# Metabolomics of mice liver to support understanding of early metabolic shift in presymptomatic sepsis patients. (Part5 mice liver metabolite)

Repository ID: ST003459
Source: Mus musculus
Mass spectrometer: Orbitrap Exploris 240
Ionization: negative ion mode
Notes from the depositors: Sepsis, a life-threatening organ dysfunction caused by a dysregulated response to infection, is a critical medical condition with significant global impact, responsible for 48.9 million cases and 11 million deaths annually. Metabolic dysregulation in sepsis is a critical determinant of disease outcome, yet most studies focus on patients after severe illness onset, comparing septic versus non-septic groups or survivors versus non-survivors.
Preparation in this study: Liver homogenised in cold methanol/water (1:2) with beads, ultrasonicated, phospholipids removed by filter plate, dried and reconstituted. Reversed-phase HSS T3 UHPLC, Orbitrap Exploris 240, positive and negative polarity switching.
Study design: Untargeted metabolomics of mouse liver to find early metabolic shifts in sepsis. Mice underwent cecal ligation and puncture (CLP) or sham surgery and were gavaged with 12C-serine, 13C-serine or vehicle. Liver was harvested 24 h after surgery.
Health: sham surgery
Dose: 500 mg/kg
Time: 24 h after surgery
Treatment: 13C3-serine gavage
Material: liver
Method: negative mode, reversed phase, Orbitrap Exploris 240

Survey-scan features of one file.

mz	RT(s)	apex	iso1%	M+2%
112.989	408	4.4e4	-	-
486.294	409	1.9e5	24	-
362.175	409	1.8e5	-	-
364.201	409	1.6e5	-	-
465.185	409	1.2e5	-	-
390.171	409	6.6e4	-	-
378.167	409	4.9e4	-	-
179.035	409	4.7e4	-	-
293.114	409	2.5e5	-	-
630.363	409	2.3e5	34	-
503.252	409	1.7e5	-	-
392.219	409	1.4e5	-	-
558.315	409	1.3e5	-	-
600.287	409	1.2e5	-	-
391.220	409	1.0e5	-	-
845.454	409	8.6e4	142	-
522.270	409	7.3e4	-	-
461.089	409	6.8e4	-	-
499.289	409	6.7e4	-	-
428.201	410	1.8e5	-	-
606.388	410	1.5e5	-	-
350.185	410	5.1e4	-	-
271.065	410	4.8e4	-	-
790.412	410	4.6e4	-	-
592.372	411	2.2e5	-	-
345.143	411	2.2e5	-	-
377.081	411	2.0e5	21	39
654.237	411	1.6e5	-	-
402.021	411	1.2e5	-	-
545.227	411	1.2e5	-	-
852.963	411	1.1e5	-	-
313.132	411	1.0e5	-	-
413.131	411	9.8e4	36	-
367.052	411	9.0e4	-	-
406.084	411	8.4e4	-	-
644.208	411	8.4e4	65	-
467.211	411	8.3e4	24	32
420.083	411	8.2e4	-	-
247.119	411	7.4e4	-	-
543.315	411	6.9e4	-	-
418.084	411	6.5e4	-	-
606.305	411	6.4e4	-	-
404.017	411	6.3e4	-	-
331.036	411	5.9e4	-	-
431.233	411	5.8e4	-	-
435.055	411	5.5e4	-	-
657.308	411	5.5e4	-	-
362.133	411	5.4e4	-	-
875.967	411	5.4e4	-	-
376.073	411	5.1e4	-	-
633.323	411	4.9e4	-	-
377.041	411	4.5e4	-	-
393.125	411	4.4e4	-	-
300.193	411	2.8e5	-	-
499.239	411	2.7e5	20	-
629.803	411	1.6e5	73	-
421.223	411	1.4e5	-	-
230.140	411	1.4e5	-	-
663.409	411	1.3e5	-	-
431.251	411	1.2e5	-	-
385.246	411	1.1e5	-	-
236.979	411	1.0e5	-	-
448.242	411	9.8e4	-	-
415.256	411	8.6e4	-	-
578.357	411	8.2e4	-	-
445.068	411	7.2e4	-	-
594.330	411	6.0e4	-	-
523.011	411	4.6e4	-	-
318.146	412	2.2e5	-	-
533.294	412	1.9e5	-	-
432.139	412	1.5e5	-	-
542.244	412	6.3e4	-	-
364.151	412	6.1e4	-	-
462.186	412	4.9e4	-	-
311.943	412	4.6e4	-	-
344.219	413	2.5e5	-	-
506.275	413	2.1e5	30	32
516.305	413	1.7e5	23	-
429.236	413	1.7e5	-	-
470.299	413	1.5e5	-	-
458.212	413	1.2e5	-	-
748.462	413	1.1e5	-	-
529.282	413	9.8e4	-	-
662.374	413	8.3e4	59	-
405.215	413	8.2e4	-	-
570.276	413	6.3e4	42	-
384.170	413	4.5e4	-	-
403.199	413	4.4e4	-	-
401.219	413	1.5e5	-	-
785.388	413	1.5e5	33	46
172.098	413	1.4e5	-	-
443.251	413	1.3e5	-	-
521.298	413	9.6e4	-	-
739.845	413	9.0e4	69	-
347.135	413	4.7e4	-	-
720.437	413	4.5e4	-	-
362.208	414	3.5e5	19	-
289.141	414	3.4e5	-	-
477.249	414	3.3e5	27	27
487.278	414	2.7e5	-	-
243.135	414	2.0e5	-	-
393.191	414	1.8e5	29	26
420.210	414	1.8e5	-	-
371.230	414	1.7e5	22	-
504.268	414	1.6e5	-	-
350.151	414	1.3e5	-	-
441.272	414	1.2e5	-	-
425.203	414	1.1e5	-	-
428.252	414	8.1e4	-	-
476.202	414	7.6e4	-	-
457.140	414	7.0e4	-	-
279.112	414	6.8e4	-	-
416.198	414	6.7e4	-	-
411.261	414	6.4e4	-	-
407.206	414	5.2e4	-	-
401.240	414	1.1e5	34	-
910.415	414	9.8e4	41	-
198.114	414	8.8e4	-	-
515.234	414	6.6e4	-	-
564.318	414	5.7e4	-	-
568.261	414	4.8e4	-	-
456.063	415	2.8e5	-	-
364.188	415	1.8e5	-	-
516.286	415	1.8e5	-	-
446.034	415	1.2e5	-	-
206.082	415	1.0e5	-	-
425.133	415	9.2e4	-	-
626.356	415	7.6e4	-	-
414.186	415	7.6e4	-	-
271.929	415	5.1e4	-	-
332.125	415	4.9e4	-	-
411.065	415	4.9e4	-	-
387.204	415	4.4e4	-	-
430.160	416	2.7e5	-	-
461.089	416	1.8e5	-	-
321.044	416	1.7e5	-	-
474.189	416	1.7e5	-	-
563.234	416	1.5e5	25	-
485.220	416	1.4e5	-	-
376.201	416	1.4e5	31	-
547.239	416	9.6e4	-	-
628.315	416	8.8e4	-	-
486.257	416	7.7e4	-	-
384.154	416	7.0e4	-	-
487.214	416	4.4e4	-	-
330.204	417	2.9e5	16	-
538.198	417	1.4e5	-	-
274.166	417	1.4e5	-	-
403.220	417	1.0e5	-	-
511.237	417	9.2e4	-	-
729.434	417	9.1e4	-	-
529.250	417	8.4e4	-	-
512.237	417	7.9e4	-	-
444.196	417	7.7e4	-	-
495.246	417	7.3e4	-	-
860.487	417	6.9e4	87	-
415.256	417	5.7e4	-	-
469.223	417	4.9e4	-	-
451.233	417	4.6e4	-	-
384.175	417	1.7e5	12	-
433.246	417	1.2e5	26	-
406.235	417	1.1e5	-	-
333.178	417	9.4e4	-	-
406.199	417	8.5e4	-	-
270.182	417	8.3e4	-	-
377.070	417	7.5e4	-	-
306.159	417	7.3e4	-	-
876.464	417	5.4e4	-	-
164.035	417	4.5e4	-	-
202.108	418	2.7e5	-	-
715.400	418	2.5e5	43	-
378.203	418	1.8e5	19	52
429.236	418	1.4e5	-	-
372.214	418	1.4e5	17	-
444.226	418	9.3e4	22	-
433.192	418	8.8e4	-	-
201.113	418	8.3e4	-	-
389.162	418	6.0e4	-	-
487.306	418	5.0e4	-	-
349.002	418	4.4e4	-	-
527.270	418	2.2e5	20	-
245.097	418	2.1e5	-	-
548.286	418	1.6e5	-	-
626.302	418	1.6e5	-	-
494.155	418	1.5e5	-	-
558.315	418	1.5e5	-	-
380.162	418	1.4e5	-	-
449.255	418	1.3e5	21	33
459.283	418	1.3e5	29	-
435.225	418	1.1e5	-	-
549.218	418	1.0e5	25	-
391.199	418	9.2e4	-	-
392.168	418	9.1e4	-	-
575.305	418	8.8e4	-	-
476.273	418	8.0e4	24	-
513.305	418	7.8e4	-	-
550.284	418	6.4e4	-	-
571.293	418	4.9e4	-	-
458.212	419	1.5e5	-	-
540.304	419	1.3e5	-	-
213.113	419	1.3e5	-	-
413.277	419	1.2e5	27	-
462.186	419	1.2e5	-	-
236.093	419	1.2e5	-	-
411.189	419	5.3e4	-	-
334.177	420	1.5e5	-	-
127.076	420	1.4e5	-	-
621.276	420	1.4e5	-	-
318.192	420	1.1e5	-	-
543.260	420	9.8e4	-	-
507.283	420	9.4e4	-	-
726.405	420	8.9e4	-	-
199.043	420	8.8e4	-	-
303.135	420	8.0e4	-	-
196.025	420	7.6e4	-	-
598.307	420	7.1e4	-	-
867.496	420	4.4e4	93	-
380.213	420	4.3e4	-	-
456.233	421	3.5e5	24	-
799.402	421	1.7e5	-	-
350.151	421	1.5e5	-	-
378.217	421	1.4e5	-	-
500.309	421	1.1e5	-	-
405.235	421	1.0e5	-	-
590.245	421	6.6e4	-	-
103.040	421	6.4e4	-	-
244.985	421	2.6e5	-	-
468.283	421	2.3e5	22	-
415.235	421	1.6e5	-	-
614.303	421	1.3e5	-	-
180.989	421	1.2e5	-	-
137.024	421	8.5e4	-	-
559.292	421	7.9e4	28	-
644.345	421	6.7e4	-	-
881.489	421	5.7e4	-	-
111.081	421	5.5e4	-	-
537.236	421	4.4e4	-	-
439.293	422	1.3e5	-	-
261.134	422	8.6e4	-	-
229.108	422	4.5e4	-	-
501.218	422	6.2e4	-	-
557.330	423	1.8e5	-	-
798.419	423	9.4e4	-	-
440.220	423	4.4e4	-	-
624.323	424	2.8e5	35	-
485.217	424	2.4e5	-	-
546.307	424	2.0e5	29	30
449.240	424	1.9e5	23	-
573.326	424	1.5e5	-	-
512.237	424	1.5e5	-	-
376.224	424	1.2e5	18	-
495.247	424	1.1e5	-	-
556.335	424	1.1e5	-	-
510.331	424	1.1e5	-	-
569.313	424	1.0e5	-	-
344.219	424	1.0e5	-	-
508.224	424	8.5e4	-	-
182.989	424	8.1e4	-	-
499.239	424	7.0e4	-	-
487.215	424	7.0e4	-	-
157.087	424	6.8e4	-	-
487.306	424	6.5e4	-	-
611.341	424	5.8e4	-	-
514.325	424	5.6e4	-	-
380.196	424	5.2e4	-	-
421.223	424	5.1e4	-	-
334.036	424	5.0e4	-	-
410.189	424	2.1e5	-	-
561.255	424	2.1e5	32	-
437.208	424	1.7e5	18	-
364.188	424	1.5e5	-	-
490.268	424	1.3e5	29	-
483.239	424	1.2e5	28	25
463.220	424	9.5e4	-	-
510.257	424	9.3e4	-	-
493.267	424	9.2e4	-	-
412.185	424	8.6e4	-	-
392.183	424	8.2e4	-	-
447.261	424	7.5e4	-	-
433.195	424	7.3e4	-	-
285.080	424	7.0e4	-	-
497.335	424	5.7e4	-	-
752.382	424	4.9e4	-	-
461.244	425	5.9e4	-	-
102.933	425	4.4e4	-	-
672.231	426	3.5e5	31	-
655.241	426	2.7e5	32	-
668.219	426	1.6e5	-	-
230.986	426	1.2e5	-	-
255.088	426	9.2e4	-	-
253.919	426	8.3e4	-	-
294.982	426	5.7e4	-	-
144.045	426	4.5e4	-	-
261.134	426	2.9e5	-	-
227.093	426	2.7e5	-	-
378.203	426	8.7e4	-	-
488.252	427	1.9e5	27	-
408.195	427	1.1e5	-	-
751.397	427	5.8e4	90	-
962.510	427	4.8e4	-	-
102.949	428	3.5e5	-	-
541.286	428	9.3e4	-	-
443.288	428	1.0e5	-	-
102.934	428	5.3e4	-	-
213.015	428	5.0e4	-	-
253.144	428	4.8e4	-	-
463.270	428	4.5e4	-	-
163.929	429	8.3e4	-	-
101.981	429	4.9e4	-	-
486.207	430	2.2e5	-	-
159.916	430	9.1e4	-	-
626.339	430	7.1e4	-	-
552.320	430	5.7e4	-	-
435.209	430	5.3e4	-	-
485.223	430	2.7e5	-	-
552.214	430	2.0e5	-	-
666.207	430	1.7e5	-	-
415.238	430	1.7e5	-	-
588.191	430	1.5e5	-	-
192.993	430	1.5e5	-	-
407.206	430	1.4e5	-	-
371.230	430	1.2e5	-	-
615.210	430	9.9e4	-	-
456.180	430	8.2e4	-	-
257.151	430	7.8e4	-	-
424.243	430	7.7e4	-	-
492.231	430	5.9e4	-	-
455.172	430	5.9e4	-	-
548.323	430	4.8e4	-	-
376.224	431	2.3e5	23	-
434.226	431	1.0e5	-	-
417.235	431	9.0e4	-	-
490.217	431	7.6e4	-	-
213.915	431	7.5e4	-	-
861.976	431	7.0e4	79	-
398.191	431	6.7e4	-	-
151.113	431	6.6e4	-	-
514.289	431	6.5e4	-	-
531.279	431	6.5e4	-	-
195.103	431	6.2e4	-	-
217.866	432	1.3e5	-	-
127.870	432	1.2e5	-	-
119.908	432	8.3e4	-	-
527.269	432	7.6e4	-	-
169.925	432	5.7e4	-	-
201.889	432	5.1e4	-	-
211.918	432	2.4e5	-	-
529.228	432	1.0e5	-	-
234.924	432	7.0e4	-	-
102.934	432	6.0e4	-	-
570.334	432	5.4e4	41	-
167.928	433	1.2e5	-	-
406.198	434	2.7e5	-	-
520.192	434	7.4e4	-	-
211.098	434	2.8e5	12	-
183.005	434	1.3e5	-	-
167.108	434	7.1e4	-	-
294.982	434	4.5e4	-	-
185.082	435	1.4e5	-	-
798.369	435	1.3e5	-	-
720.353	435	1.1e5	-	-
684.375	435	1.0e5	-	-
249.032	435	9.6e4	-	-
730.383	435	9.6e4	-	-
747.372	435	9.4e4	-	-
743.359	435	6.6e4	-	-
722.351	435	5.1e4	-	-
390.240	436	2.0e5	23	-
504.233	436	5.7e4	-	-
299.935	436	1.5e5	-	-
301.932	436	5.6e4	-	-
142.914	436	5.1e4	-	-
134.895	436	4.8e4	-	-
505.267	436	4.8e4	-	-
356.219	436	4.7e4	-	-
339.956	437	2.6e5	-	-
241.039	437	2.0e5	-	-
125.097	437	1.6e5	-	-
332.020	437	1.2e5	-	-
329.927	437	8.4e4	-	-
287.023	437	8.1e4	-	-
224.027	437	7.0e4	-	-
209.079	437	7.0e4	-	-
225.025	437	5.7e4	-	-
299.096	437	5.6e4	-	-
321.991	437	4.9e4	-	-
328.026	437	4.8e4	-	-
344.979	437	4.4e4	-	-
102.934	438	5.6e4	-	-
429.251	438	4.9e4	-	-
543.244	438	8.6e4	-	-
475.256	438	5.8e4	-	-
155.071	438	4.8e4	-	-
503.252	439	3.0e5	27	-
348.051	439	1.1e5	-	-
255.070	439	7.3e4	-	-
424.224	439	6.1e4	-	-
338.023	439	5.0e4	-	-
271.166	440	8.0e4	-	-
402.261	440	5.3e4	-	-
